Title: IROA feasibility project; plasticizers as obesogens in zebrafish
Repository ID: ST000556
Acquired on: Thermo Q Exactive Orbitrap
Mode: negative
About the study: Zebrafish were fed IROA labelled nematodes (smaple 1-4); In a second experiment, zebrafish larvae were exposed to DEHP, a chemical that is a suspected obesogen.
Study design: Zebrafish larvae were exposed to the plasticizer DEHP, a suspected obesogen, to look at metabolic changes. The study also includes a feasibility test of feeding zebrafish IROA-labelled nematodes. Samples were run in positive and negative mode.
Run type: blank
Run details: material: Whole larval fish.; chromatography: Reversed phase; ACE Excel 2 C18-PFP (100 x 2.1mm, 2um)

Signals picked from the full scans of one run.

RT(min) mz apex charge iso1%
2.56 298.916 1.7e4 - -
2.57 134.865 2.3e4 - -
2.57 114.989 1.3e4 - -
2.57 133.014 2.1e4 - -
2.57 89.010 1.3e5 - -
2.57 100.988 5.1e4 - -
2.57 222.936 2.0e4 - -
2.57 211.981 1.5e4 - -
2.57 119.947 1.4e4 - -
2.59 89.076 5.5e4 - -
2.59 419.906 1.4e4 - -
2.59 78.958 1.6e4 - -
2.60 176.961 1.8e4 - -
2.61 178.977 1.7e4 - -
2.62 88.965 1.3e5 - -
2.62 92.007 5.2e4 - -
2.63 148.944 1.9e4 - -
2.63 144.945 1.4e4 - -
2.64 238.878 1.8e4 - -
2.64 89.075 1.1e5 - -
2.64 88.899 8.3e4 - -
2.65 72.992 1.5e5 - -
2.65 89.076 7.0e4 - -
2.65 88.901 6.5e4 - -
2.65 248.960 1.6e4 - -
2.65 256.903 1.3e4 - -
2.65 88.966 1.3e5 - -
2.65 100.988 5.2e4 - -
2.66 180.999 1.4e4 - -
2.67 172.970 2.2e4 - -
2.67 374.913 1.5e4 - -
2.68 238.878 1.8e4 - -
2.68 178.957 2.1e4 - -
2.68 259.875 1.9e4 - -
2.68 88.965 1.3e5 - -
2.68 170.942 2.0e4 - -
2.69 178.949 2.5e4 - -
2.69 94.980 1.3e4 - -
2.71 88.899 6.4e4 - -
2.71 188.913 5.0e4 - -
2.71 100.988 4.9e4 - -
2.71 263.939 1.5e4 - -
2.71 88.901 7.0e4 - -
2.71 157.979 1.7e4 - -
2.72 304.914 2.7e4 - -
2.72 290.933 2.0e4 - -
2.72 178.977 1.7e4 - -
2.72 78.958 1.6e4 - -
2.72 230.976 1.4e4 - -
2.72 180.900 1.3e4 - -
2.73 88.965 1.1e5 - -
2.74 268.953 2.0e4 - -
2.74 160.842 1.7e4 - -
2.75 92.007 5.0e4 - -
2.75 88.899 5.4e4 - -
2.75 148.944 1.7e4 - -
2.75 310.931 1.3e4 - -
2.75 100.988 4.8e4 - -
2.76 286.933 1.3e4 - -
2.77 224.963 2.3e4 - -
2.77 162.982 2.6e4 - -
2.79 100.988 5.9e4 - -
2.79 93.008 3.2e4 - -
2.79 290.947 2.1e4 - -
2.79 162.988 1.4e4 - -
2.80 92.007 5.4e4 - -
2.81 88.899 9.3e4 - -
2.81 259.876 2.6e4 - -
2.81 252.907 1.3e4 - -
2.82 89.075 1.0e5 - -
2.82 72.992 1.5e5 - -
2.82 130.014 1.7e4 - -
2.84 144.976 1.7e4 - -
2.85 88.966 1.4e5 - -
2.85 344.880 1.6e4 - -
2.85 148.025 2.1e4 - -
2.86 89.075 1.2e5 - -
2.86 88.901 6.0e4 - -
2.87 100.985 1.7e4 - -
2.87 340.937 1.5e4 - -
2.88 208.917 2.0e4 - -
2.88 136.932 1.4e4 - -
2.89 160.842 1.7e4 - -
2.89 328.907 1.6e4 - -
2.90 72.992 1.5e5 - -
2.90 88.965 1.3e5 - -
2.90 100.988 5.2e4 - -
2.91 246.944 1.7e4 - -
2.91 238.878 1.6e4 - -
2.91 89.075 1.1e5 - -
2.91 88.899 1.1e5 - -
2.91 222.947 1.8e4 - -
2.92 114.990 1.5e4 - -
2.92 137.036 1.1e5 1 6
2.93 89.076 9.7e4 - -
2.93 161.045 3.7e4 - -
2.93 162.839 1.8e4 - -
2.93 144.976 1.7e4 - -
2.96 88.965 1.2e5 - -
2.96 196.941 1.3e4 - -
2.97 132.030 1.9e4 - -
2.98 100.988 5.3e4 - -
2.98 246.970 1.7e4 - -
2.98 374.911 1.7e4 - -
2.99 89.075 1.5e5 - -
2.99 89.010 1.3e5 - -
2.99 88.902 8.1e4 - -
2.99 88.899 1.2e5 - -
3.00 100.988 6.1e4 - -
3.01 150.962 2.1e4 - -
3.02 88.966 1.3e5 - -
3.02 89.076 9.9e4 - -
3.02 88.901 8.2e4 - -
3.02 128.980 6.3e4 - -
3.02 219.893 1.5e4 - -
3.03 170.942 2.1e4 - -
3.04 446.899 1.3e4 - -
3.04 419.906 1.4e4 - -
3.04 198.894 1.4e4 - -
3.05 88.966 1.3e5 - -
3.05 115.999 1.3e4 - -
3.05 238.878 1.8e4 - -
3.06 102.019 1.4e4 - -
3.07 160.918 1.4e4 - -
3.08 100.988 6.0e4 - -
3.08 219.893 1.7e4 - -
3.09 72.992 1.5e5 - -
3.09 94.924 1.3e4 - -
3.11 160.842 1.7e4 - -
3.11 92.007 5.1e4 - -
3.11 127.015 1.4e4 - -
3.12 100.988 5.1e4 - -
3.12 78.958 1.5e4 - -
3.12 328.907 1.8e4 - -
3.13 89.075 1.3e5 - -
3.13 88.899 1.0e5 - -
3.13 184.970 1.7e4 - -
3.13 259.876 2.3e4 - -
3.13 134.036 1.5e4 - -
3.13 88.901 9.1e4 - -
3.13 162.839 1.5e4 - -
3.15 144.976 1.9e4 - -
3.15 88.899 8.1e4 - -
3.16 88.965 1.3e5 - -
3.16 78.958 1.6e4 - -
3.16 536.897 1.4e4 - -
3.16 98.024 1.5e4 - -
3.17 100.988 5.6e4 - -
3.17 89.076 5.2e4 - -
3.17 198.894 1.5e4 - -
3.18 144.945 1.6e4 - -
3.19 88.966 8.9e4 - -
3.19 440.885 1.4e4 - -
3.19 72.992 1.5e5 - -
3.19 302.899 1.4e4 - -
3.21 100.988 4.8e4 - -
3.21 328.907 1.9e4 - -
3.21 140.986 1.7e4 - -
3.22 344.880 1.3e4 - -
3.23 88.899 8.9e4 - -
3.23 100.988 4.8e4 - -
3.23 208.947 1.7e4 - -
3.24 88.965 1.4e5 - -
3.24 310.931 1.6e4 - -
3.24 180.999 1.5e4 - -
3.25 89.076 4.4e4 - -
3.25 98.024 1.6e4 - -
3.25 248.960 1.4e4 - -
3.25 88.966 1.1e5 - -
3.25 92.007 5.0e4 - -
3.25 308.930 1.3e4 - -
3.26 100.988 5.0e4 - -
3.26 308.915 1.4e4 - -
3.26 82.971 2.1e4 - -
3.26 127.015 1.4e4 - -
3.27 89.009 1.3e5 - -
3.27 530.879 2.3e4 - -
3.28 216.929 6.9e4 - -
3.28 176.961 1.7e4 - -
3.29 259.876 2.3e4 - -
3.30 88.899 7.8e4 - -
3.30 100.988 5.6e4 - -
3.31 88.901 6.0e4 - -
3.31 78.958 2.1e4 - -
3.31 170.942 2.0e4 - -
3.31 78.959 1.8e4 - -
3.32 157.979 1.4e4 - -
3.32 178.977 1.5e4 - -
3.33 196.941 1.3e4 - -
3.33 88.899 1.0e5 - -
3.34 89.075 1.3e5 - -
3.34 92.007 4.6e4 - -
3.34 144.923 1.7e4 - -
3.35 88.901 7.4e4 - -
3.35 148.943 1.6e4 - -
3.35 115.999 1.5e4 - -
3.36 286.933 1.3e4 - -
3.37 222.936 1.6e4 - -
3.37 246.970 1.6e4 - -
3.38 328.907 1.9e4 - -
3.38 89.075 9.0e4 - -
3.39 88.899 9.7e4 - -
3.39 231.932 1.5e4 - -
3.39 242.906 1.4e4 - -
3.40 88.965 1.3e5 - -
3.40 132.995 3.8e4 - -
3.40 156.962 1.4e4 - -
3.40 178.977 1.4e4 - -
3.40 360.035 1.5e4 - -
3.40 130.014 1.4e4 - -
3.41 248.087 2.3e4 - -
3.41 184.970 1.6e4 - -
3.41 316.044 2.8e4 - -
3.41 298.064 2.2e4 - -
3.41 94.924 1.4e4 - -
3.41 232.974 6.2e4 - -
3.41 298.916 2.2e4 - -
3.41 114.019 2.2e4 - -
3.41 322.061 2.1e4 - -
3.42 254.073 1.2e5 - -
3.42 148.954 3.1e4 - -
3.43 72.992 1.5e5 - -
3.43 180.066 3.7e4 - -
3.43 210.972 1.4e4 - -
3.43 119.947 1.6e4 - -
3.43 221.940 2.2e4 - -
3.43 244.046 1.7e4 - -
3.44 100.988 5.7e4 - -
3.44 89.010 1.3e5 - -
3.44 88.902 4.5e4 - -
3.44 313.945 1.4e4 - -
3.45 129.019 9.7e4 - -
3.45 88.967 8.5e4 - -
3.45 121.030 1.6e4 - -
3.46 308.930 1.4e4 - -
3.47 340.936 1.6e4 - -
3.47 85.029 1.3e4 - -
3.47 231.978 1.5e4 - -
3.48 111.973 1.6e4 - -
3.48 89.075 9.3e4 - -
3.49 144.923 1.8e4 - -
3.49 344.880 1.5e4 - -
3.50 222.947 1.8e4 - -
3.50 162.839 1.6e4 - -
3.50 72.992 1.4e5 - -
3.50 88.965 1.3e5 - -
3.51 100.988 5.1e4 - -
3.51 268.953 2.2e4 - -
3.51 133.014 1.9e4 - -
3.51 302.899 1.4e4 - -
3.51 178.957 1.7e4 - -
3.51 100.985 1.5e4 - -
3.52 198.894 2.4e4 - -
3.54 102.949 1.4e4 - -
3.54 80.974 3.8e4 - -
3.55 170.942 2.4e4 - -
3.55 290.947 1.8e4 - -
3.55 238.878 1.7e4 - -
3.55 196.941 1.3e4 - -
3.55 100.988 4.9e4 - -
3.56 172.970 2.7e4 - -
3.58 246.944 1.6e4 - -
3.59 100.988 6.2e4 - -
3.59 344.880 1.3e4 - -
3.60 219.893 1.7e4 - -
3.60 89.075 1.4e5 - -
3.60 88.899 1.1e5 - -
3.61 246.970 1.6e4 - -
3.61 115.015 1.4e4 - -
3.62 88.965 1.3e5 - -
3.62 238.877 1.5e4 - -
3.62 446.898 1.4e4 - -
3.63 145.051 9.0e4 - -
3.63 144.975 1.7e4 - -
3.63 127.040 1.4e4 - -
3.63 256.955 3.3e4 - -
3.63 310.931 1.8e4 - -
3.64 100.988 5.0e4 - -
3.65 89.077 6.0e4 - -
3.65 88.902 5.5e4 - -
3.66 72.992 1.5e5 - -
3.66 100.988 5.1e4 - -
3.66 89.074 1.1e5 - -
3.66 224.963 2.4e4 - -
3.67 88.899 9.4e4 - -
3.67 208.947 1.8e4 - -
3.67 178.977 1.6e4 - -
3.68 92.007 5.4e4 - -
3.68 178.958 1.8e4 - -
3.68 180.999 1.4e4 - -
3.69 156.962 1.4e4 - -
3.69 374.911 1.9e4 - -
3.69 111.973 1.6e4 - -
3.70 78.958 1.6e4 - -
3.70 286.934 1.7e4 - -
3.71 196.921 4.8e4 - -
3.71 536.897 1.5e4 - -
3.72 132.030 2.0e4 - -
3.72 140.986 1.6e4 - -
3.72 229.963 1.3e4 - -
3.73 144.976 2.0e4 - -
3.73 89.075 1.2e5 - -
3.73 88.899 8.7e4 - -
3.73 103.003 1.7e4 - -
3.74 111.973 1.9e4 - -
3.74 100.988 6.0e4 - -
3.76 89.010 1.4e5 - -
3.76 89.075 1.3e5 - -
3.76 101.007 1.3e4 - -
3.76 312.942 1.3e5 - -
3.76 268.953 1.9e4 - -
3.76 184.970 1.5e4 - -
3.77 72.992 1.5e5 - -
3.78 88.965 1.1e5 - -
3.78 224.963 2.1e4 - -
3.79 259.876 2.4e4 - -
3.79 198.894 1.6e4 - -
3.79 100.988 5.5e4 - -
3.80 88.966 1.4e5 - -
3.82 374.912 2.1e4 - -
3.82 226.928 1.4e4 - -
3.82 308.914 1.5e4 - -
3.83 230.114 2.5e4 - -
3.83 222.096 1.8e4 - -
3.83 248.960 1.7e4 - -
3.83 330.923 1.6e4 - -
3.84 89.075 1.2e5 - -
3.85 88.901 7.9e4 - -
3.85 240.928 6.0e4 - -
3.85 118.992 1.7e4 - -
3.86 418.904 8.3e4 - -
3.86 88.899 9.8e4 - -
3.86 150.962 1.8e4 - -
3.86 89.010 1.3e5 - -
3.86 100.988 5.8e4 - -
3.86 312.895 2.4e4 - -
3.87 98.024 1.4e4 - -
3.87 170.921 1.3e4 - -
3.87 82.971 2.4e4 - -
3.87 134.865 2.2e4 - -
3.87 144.975 1.8e4 - -
3.88 536.897 1.4e4 - -
3.88 308.930 1.4e4 - -
3.89 103.003 1.9e4 - -
3.89 178.977 1.8e4 - -
3.89 100.988 5.5e4 - -
3.89 208.917 1.9e4 - -
3.89 92.007 5.3e4 - -
3.90 89.075 9.3e4 - -
3.90 222.936 1.5e4 - -
3.91 89.077 3.4e4 - -
3.91 530.879 1.8e4 - -
3.91 140.986 1.8e4 - -
3.91 298.916 1.5e4 - -
3.91 302.899 1.5e4 - -
3.91 178.884 1.4e4 - -
3.92 100.988 5.2e4 - -
3.92 115.015 1.3e4 - -
3.93 88.965 1.4e5 - -
3.94 78.958 1.7e4 - -
3.95 240.910 4.2e4 - -
3.95 132.030 2.0e4 - -
3.95 446.899 1.4e4 - -
3.96 88.899 7.8e4 - -
3.96 178.949 2.1e4 - -
3.96 211.981 1.4e4 - -
3.97 178.977 1.4e4 - -
3.97 100.988 5.8e4 - -
3.98 89.010 1.2e5 - -
3.98 201.968 6.3e4 - -
3.98 238.878 1.8e4 - -
3.98 156.962 1.5e4 - -
3.98 148.025 1.5e4 - -
3.98 166.924 2.4e4 - -
3.99 219.893 1.8e4 - -
3.99 132.868 2.9e4 - -
4.01 117.056 3.7e4 - -
4.01 149.009 1.4e4 - -
4.02 88.966 1.4e5 - -
4.02 100.988 5.6e4 - -
4.02 221.941 2.1e4 - -
4.02 178.977 1.5e4 - -
4.03 89.075 1.3e5 - -
4.03 298.916 2.2e4 - -
4.03 203.983 1.3e4 - -
4.03 157.979 1.3e4 - -
4.03 100.988 5.1e4 - -
4.03 88.901 7.7e4 - -
4.03 352.930 1.7e4 - -
4.03 269.855 1.5e4 - -
4.04 89.075 1.0e5 - -
4.05 88.899 9.5e4 - -
4.05 290.933 1.3e4 - -
4.06 88.966 1.0e5 - -
4.06 310.931 1.6e4 - -
4.06 100.988 4.9e4 - -
4.06 178.977 1.7e4 - -
4.07 89.075 9.8e4 - -
4.08 88.964 6.9e4 - -
4.08 88.901 6.1e4 - -
